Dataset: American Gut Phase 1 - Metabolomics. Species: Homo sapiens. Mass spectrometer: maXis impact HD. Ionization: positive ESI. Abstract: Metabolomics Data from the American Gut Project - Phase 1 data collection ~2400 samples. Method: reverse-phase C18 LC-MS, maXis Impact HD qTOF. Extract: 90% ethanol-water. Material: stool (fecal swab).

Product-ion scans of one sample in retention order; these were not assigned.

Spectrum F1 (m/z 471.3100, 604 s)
89.0572 [100] / 118.9747 [70] / 138.0641 [46]
147.1171 [39] / 207.0115 [39] / 250.0955 [37]
261.0273 [48] / 300.9689 [54] / 332.9586 [50]
336.9730 [43] / 341.2253 [50] / 371.2374 [54]
401.0026 [48] / 407.1469 [59] / 410.3643 [43]
423.1655 [50] / 430.9902 [37] / 465.2467 [52]
469.3311 [37]

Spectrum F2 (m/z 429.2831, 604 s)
105.0658 [7] / 131.0713 [5] / 135.0808 [5]
151.0765 [4] / 158.9641 [6] / 165.1015 [6]
177.0894 [6] / 222.9818 [5] / 228.9996 [4]
295.1974 [7] / 343.1358 [4] / 427.1484 [6]
427.2589 [14] / 427.3022 [100] / 429.2881 [60]

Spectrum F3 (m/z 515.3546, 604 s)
84.0470 [7] / 134.0860 [6] / 139.0369 [6]
147.0427 [8] / 186.1961 [6] / 190.9010 [6]
202.1227 [5] / 255.1213 [5] / 257.2643 [4]
283.0154 [6] / 290.2806 [5] / 293.0140 [4]
349.0898 [4] / 363.3222 [4] / 378.9986 [4]
394.1490 [4] / 427.2694 [4] / 428.2704 [4]
429.2787 [9] / 457.2678 [5] / 469.2419 [5]
472.3723 [4] / 477.0000 [6] / 479.3153 [5]
507.8186 [4] / 512.3903 [4] / 512.4341 [5]
513.3914 [7] / 515.3524 [100]

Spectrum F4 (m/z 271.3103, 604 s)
85.1011 [100] / 113.0959 [41] / 127.0752 [37]
184.8896 [23] / 189.0969 [51]

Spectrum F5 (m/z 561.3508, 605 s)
90.9776 [6] / 105.0725 [5] / 107.9662 [4]
124.0902 [4] / 210.1225 [5] / 272.9606 [3]
309.3167 [3] / 310.3015 [8] / 329.8608 [3]
330.8379 [3] / 353.2242 [4] / 366.9638 [4]
379.2332 [3] / 382.3309 [3] / 401.2385 [5]
410.2131 [4] / 457.2783 [3] / 470.3087 [5]
472.8707 [4] / 479.3175 [3] / 494.9963 [3]
515.3235 [17] / 515.3669 [5] / 546.5295 [3]
558.5083 [3] / 559.3068 [5] / 559.3823 [100]
559.5140 [32]

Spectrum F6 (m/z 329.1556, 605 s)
90.9782 [15] / 158.9608 [7] / 182.9005 [8]
190.9060 [7] / 261.1282 [8] / 283.1517 [5]
283.2852 [6] / 285.1301 [7] / 310.3170 [6]
327.2020 [5] / 327.3365 [10] / 329.1568 [100]

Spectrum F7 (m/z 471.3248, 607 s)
87.0456 [4] / 135.0027 [3] / 207.0574 [2]
232.9848 [2] / 234.9691 [3] / 240.1506 [3]
295.1693 [2] / 300.9958 [3] / 302.9879 [3]
304.9720 [2] / 317.2369 [2] / 329.1472 [2]
409.1779 [2] / 423.3517 [7] / 427.2653 [2]
430.0002 [3] / 453.5128 [3] / 455.1918 [4]
456.9912 [4] / 467.0547 [2] / 468.3661 [2]
468.5306 [3] / 469.1258 [3] / 469.1659 [2]
469.2009 [2] / 469.2301 [2] / 469.3093 [2]
469.3450 [3] / 469.3771 [2] / 469.4049 [3]
471.3294 [100]

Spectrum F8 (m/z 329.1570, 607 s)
90.9763 [10] / 125.0960 [6] / 147.0838 [9]
158.9714 [9] / 181.1613 [11] / 190.9720 [10]
197.1190 [6] / 203.0358 [8] / 255.2114 [9]
273.9245 [9] / 283.1476 [5] / 326.3729 [5]
329.1573 [100]

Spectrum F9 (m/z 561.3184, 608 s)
97.0984 [4] / 124.0869 [5] / 145.0976 [3]
176.0552 [4] / 226.9569 [4] / 242.2855 [4]
283.0483 [5] / 299.3101 [4] / 310.2815 [3]
311.1729 [2] / 319.0408 [3] / 355.2293 [3]
423.0783 [2] / 425.1868 [3] / 457.2726 [3]
458.2890 [4] / 458.9081 [3] / 469.3079 [5]
474.1646 [4] / 477.3920 [4] / 479.3178 [6]
498.4738 [3] / 503.2811 [3] / 514.3835 [4]
515.3372 [8] / 516.3216 [8] / 520.9855 [4]
556.8693 [3] / 557.0809 [4] / 558.5159 [4]
559.1234 [6] / 559.2350 [3] / 559.3851 [64]
559.5179 [27] / 561.3235 [100]

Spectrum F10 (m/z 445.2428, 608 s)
111.1162 [5] / 149.0529 [5] / 165.0920 [6]
191.1011 [4] / 229.1524 [4] / 249.1931 [5]
271.0904 [4] / 279.0928 [7] / 283.1537 [4]
311.2234 [4] / 341.1961 [4] / 397.3782 [4]
398.1235 [7] / 400.2373 [4] / 437.9893 [4]
443.2563 [8] / 443.3337 [22] / 443.6999 [5]
445.2394 [100]

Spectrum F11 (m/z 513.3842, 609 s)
81.0295 [29] / 147.0431 [100] / 186.9315 [20]
256.2691 [46] / 274.2518 [27] / 283.2685 [27]
327.2074 [35] / 344.2649 [24] / 374.9843 [17]
412.4320 [36] / 453.5193 [25] / 469.3023 [28]
489.8094 [23] / 495.3964 [21] / 510.3684 [21]
510.3989 [51] / 511.2486 [22] / 511.3766 [47]

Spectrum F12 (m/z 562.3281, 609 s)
140.0350 [7] / 167.0698 [10] / 211.1244 [5]
278.2724 [7] / 282.2971 [8] / 283.2749 [12]
300.2058 [7] / 310.2619 [9] / 310.3226 [8]
311.3143 [6] / 353.2327 [6] / 357.1430 [7]
394.9897 [5] / 434.9437 [7] / 452.1479 [5]
457.2805 [5] / 470.3252 [5] / 480.2475 [5]
493.3520 [5] / 515.3105 [17] / 521.2535 [5]
558.7754 [7] / 559.2689 [6] / 559.3813 [100]
559.4639 [6] / 559.5128 [41] / 560.2491 [5]
560.2925 [5] / 560.3806 [42] / 560.5206 [11]
562.3333 [28]

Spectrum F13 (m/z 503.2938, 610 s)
95.0887 [31] / 142.9344 [31] / 175.1362 [26]
175.9556 [33] / 195.0558 [26] / 203.0648 [23]
243.2040 [20] / 244.0965 [26] / 269.0028 [30]
271.1624 [27] / 336.1990 [27] / 339.0784 [35]
379.1382 [39] / 399.2446 [19] / 429.3425 [20]
454.9919 [19] / 455.8332 [20] / 457.2739 [38]
458.2858 [56] / 462.9939 [32] / 464.9799 [24]
500.3228 [32] / 500.3676 [21] / 501.3338 [74]
501.3789 [100] / 501.4199 [25]

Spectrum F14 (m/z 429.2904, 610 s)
90.9737 [18] / 119.0014 [6] / 149.1317 [7]
165.0880 [11] / 195.0257 [4] / 257.1342 [10]
269.1956 [6] / 311.2911 [5] / 319.3067 [8]
330.2850 [8] / 356.9184 [7] / 358.9855 [5]
359.2031 [8] / 365.2757 [5] / 383.1346 [6]
383.2356 [7] / 410.9934 [8] / 425.2362 [7]
427.1449 [12] / 427.1870 [10] / 427.2286 [13]
427.2548 [11] / 427.3036 [100]

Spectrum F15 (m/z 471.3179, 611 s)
132.1031 [51] / 154.0453 [49] / 175.1014 [49]
220.9530 [73] / 234.2808 [49] / 235.1081 [71]
247.2769 [100] / 283.1675 [41] / 303.8673 [73]
313.1345 [39] / 332.9727 [46] / 376.1216 [85]
386.9567 [78] / 406.3239 [51] / 468.3011 [71]
468.4229 [93] / 469.0130 [39]

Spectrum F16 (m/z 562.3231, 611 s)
158.9607 [6] / 165.0929 [6] / 226.1244 [5]
226.9541 [6] / 235.0966 [3] / 263.2582 [3]
281.2710 [7] / 283.3021 [3] / 289.7054 [5]
292.2126 [5] / 299.3113 [7] / 310.3135 [6]
311.0706 [4] / 311.3143 [4] / 314.8970 [4]
333.1775 [4] / 333.9995 [4] / 392.1642 [7]
393.1105 [4] / 402.2562 [4] / 424.2475 [6]
436.9654 [5] / 437.1895 [6] / 457.2779 [4]
515.3287 [14] / 517.3405 [5] / 524.1458 [4]
556.0001 [4] / 556.4637 [3] / 558.4259 [4]
559.3818 [100] / 559.5179 [31] / 559.8629 [5]
560.3031 [4] / 560.3800 [34] / 560.5148 [11]

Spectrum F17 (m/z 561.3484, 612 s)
98.9794 [4] / 177.1205 [7] / 193.1599 [4]
198.1141 [4] / 242.2819 [4] / 282.2802 [10]
311.2972 [4] / 358.1992 [3] / 386.2740 [3]
415.2453 [7] / 429.1370 [4] / 457.2808 [5]
458.2228 [3] / 467.2270 [3] / 470.3193 [4]
513.3403 [4] / 515.3208 [10] / 516.3258 [5]
519.0026 [3] / 558.3115 [5] / 559.3840 [100]
559.5173 [32]

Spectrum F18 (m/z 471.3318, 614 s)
87.0463 [7] / 333.2437 [7] / 336.9845 [5]
341.3466 [11] / 343.2258 [6] / 386.9833 [5]
400.0261 [6] / 404.9634 [5] / 465.4534 [5]
468.5007 [5] / 469.4499 [8] / 471.3253 [100]

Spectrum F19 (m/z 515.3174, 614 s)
84.0470 [60] / 196.1001 [57] / 231.0617 [74]
242.2831 [60] / 256.2664 [94] / 346.3526 [71]
347.1421 [100] / 363.7562 [63] / 383.3318 [63]
404.9727 [51] / 422.4612 [49] / 435.2827 [74]
465.0320 [69] / 492.6894 [46] / 492.9907 [63]
512.3766 [74] / 512.5134 [86] / 513.3796 [83]
513.4293 [60]

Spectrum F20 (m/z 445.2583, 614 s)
90.9746 [20] / 221.1526 [22] / 239.1495 [23]
283.2252 [22] / 341.1881 [25] / 342.7622 [18]
343.1170 [17] / 399.2326 [100] / 400.2404 [24]
401.2838 [18] / 404.9724 [31] / 427.3544 [15]
440.0587 [25] / 443.2946 [70] / 443.3293 [63]

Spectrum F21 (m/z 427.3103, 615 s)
89.0594 [85] / 123.1206 [79] / 163.1104 [85]
182.1484 [52] / 219.2135 [79] / 359.1812 [76]
390.1749 [100] / 425.2242 [100] / 425.2884 [67]

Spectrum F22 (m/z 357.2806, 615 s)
107.0843 [3] / 121.0976 [8] / 133.0996 [4]
147.1175 [5] / 149.1133 [4] / 157.1006 [7]
160.1182 [6] / 175.1439 [5] / 181.1305 [5]
185.1256 [7] / 195.1583 [6] / 207.1281 [4]
215.1772 [6] / 216.1870 [4] / 218.9787 [4]
221.1635 [6] / 229.2038 [7] / 233.0470 [7]
247.1672 [4] / 248.1714 [6] / 249.1865 [3]
262.1914 [5] / 263.2151 [3] / 269.8232 [5]
294.1602 [3] / 302.2177 [4] / 313.1949 [3]
339.2429 [4] / 355.2400 [15] / 355.2854 [6]
357.2765 [100]

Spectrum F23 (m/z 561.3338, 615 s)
157.1239 [4] / 190.9748 [5] / 310.3275 [5]
344.2481 [4] / 399.2346 [4] / 411.2769 [3]
445.2489 [4] / 461.0313 [8] / 469.3027 [4]
473.2755 [4] / 479.3238 [5] / 503.8568 [3]
515.2958 [4] / 516.3316 [5] / 558.4125 [5]
559.2775 [3] / 559.3827 [100] / 559.5148 [24]
561.3270 [79]

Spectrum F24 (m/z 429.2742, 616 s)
165.0885 [8] / 173.0996 [8] / 177.1109 [4]
190.9721 [7] / 242.2809 [4] / 317.2449 [5]
369.2237 [6] / 371.1640 [5] / 385.2246 [8]
427.3027 [100]

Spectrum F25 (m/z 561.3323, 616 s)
90.9765 [3] / 115.0776 [4] / 135.1158 [4]
162.9126 [3] / 183.0946 [4] / 219.1010 [4]
281.2899 [2] / 309.1301 [4] / 309.1658 [4]
321.2076 [3] / 390.9586 [2] / 427.0167 [4]
457.2721 [3] / 463.7194 [6] / 466.2870 [4]
467.3233 [4] / 473.2686 [3] / 479.3188 [3]
493.0587 [3] / 505.3008 [3] / 515.3120 [8]
516.3268 [6] / 517.3320 [3] / 518.9810 [3]
558.3698 [3] / 559.0559 [3] / 559.2988 [4]
559.3822 [78] / 559.5165 [34] / 559.6761 [3]
561.3242 [100]

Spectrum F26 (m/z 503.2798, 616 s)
222.2615 [6] / 291.2308 [4] / 343.2190 [4]
353.2390 [4] / 399.2343 [13] / 436.9704 [4]
457.2386 [3] / 457.2806 [10] / 458.2930 [6]
458.9792 [4] / 471.6651 [6] / 500.3541 [5]
500.7630 [6] / 500.8399 [6] / 501.1923 [3]
501.3120 [6] / 501.3501 [11] / 503.2831 [100]

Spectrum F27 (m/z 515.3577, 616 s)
139.0729 [5] / 143.1068 [5] / 146.0782 [5]
177.0786 [5] / 221.1244 [5] / 265.9569 [4]
283.2312 [4] / 283.2641 [6] / 311.1386 [3]
327.2833 [5] / 363.1569 [5] / 412.2644 [5]
427.2995 [8] / 429.1903 [5] / 436.9610 [5]
447.0156 [4] / 459.2602 [3] / 462.2647 [6]
468.9774 [3] / 470.3217 [4] / 479.0336 [4]
496.3459 [4] / 512.3693 [6] / 512.4512 [4]
512.4937 [8] / 512.8653 [3] / 513.2355 [5]
513.3196 [4] / 513.3784 [6] / 515.3552 [100]

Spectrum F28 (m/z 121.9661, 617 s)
103.9571 [8] / 105.6405 [3] / 121.9658 [100]

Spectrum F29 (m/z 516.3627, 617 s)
190.9096 [32] / 225.0377 [41] / 232.9833 [24]
247.0497 [41] / 257.0454 [39] / 266.2059 [32]
336.9847 [39] / 341.1308 [24] / 375.2002 [23]
398.2715 [32] / 451.0071 [35] / 463.2404 [23]
469.3210 [80] / 471.3230 [31] / 473.3063 [42]
475.0215 [37] / 479.3162 [100] / 494.9828 [39]
513.3288 [24] / 513.5125 [32] / 514.2834 [39]

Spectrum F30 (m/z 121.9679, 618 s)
98.9514 [3] / 121.9666 [100]
